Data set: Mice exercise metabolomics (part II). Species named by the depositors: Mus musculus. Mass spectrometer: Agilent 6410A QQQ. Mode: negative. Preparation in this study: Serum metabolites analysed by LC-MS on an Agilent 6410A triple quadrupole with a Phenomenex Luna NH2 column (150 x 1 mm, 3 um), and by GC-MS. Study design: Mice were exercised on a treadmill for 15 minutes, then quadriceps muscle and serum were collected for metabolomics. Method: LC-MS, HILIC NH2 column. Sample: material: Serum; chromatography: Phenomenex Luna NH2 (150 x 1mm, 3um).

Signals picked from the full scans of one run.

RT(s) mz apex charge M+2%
971 256.240 8.3e2 - -
972 233.105 1.8e3 - -
972 257.928 8.9e2 - -
972 195.909 7.4e2 - -
972 264.122 7.1e2 - -
972 488.287 6.9e2 - -
973 249.099 1.7e3 - -
973 309.098 1.5e3 - -
973 310.904 1.4e3 - -
973 171.141 1.1e3 - -
974 249.042 1.7e3 - -
974 303.129 8.0e2 - -
975 173.960 1.6e3 - -
975 338.975 1.0e3 - -
975 268.905 9.7e2 - -
975 155.951 9.0e2 - -
975 172.832 7.4e2 - -
975 180.993 7.0e2 - -
976 257.822 1.7e3 - -
976 201.077 1.4e3 - -
976 171.143 1.1e3 - -
976 227.097 9.6e2 - -
976 489.287 9.2e2 - -
976 259.820 7.7e2 - -
976 359.170 7.7e2 - -
977 143.110 1.7e3 - -
977 59.017 1.2e3 - -
977 230.988 1.0e3 - -
977 277.118 9.5e2 - -
978 387.024 8.7e2 - -
978 339.031 8.1e2 - -
978 271.189 7.3e2 - -
979 243.161 1.8e3 - -
979 219.090 1.8e3 - -
979 161.847 1.4e3 - -
979 232.999 1.4e3 - -
979 141.020 1.3e3 - -
979 174.061 1.0e3 - -
979 447.276 9.6e2 - -
979 143.076 8.7e2 - -
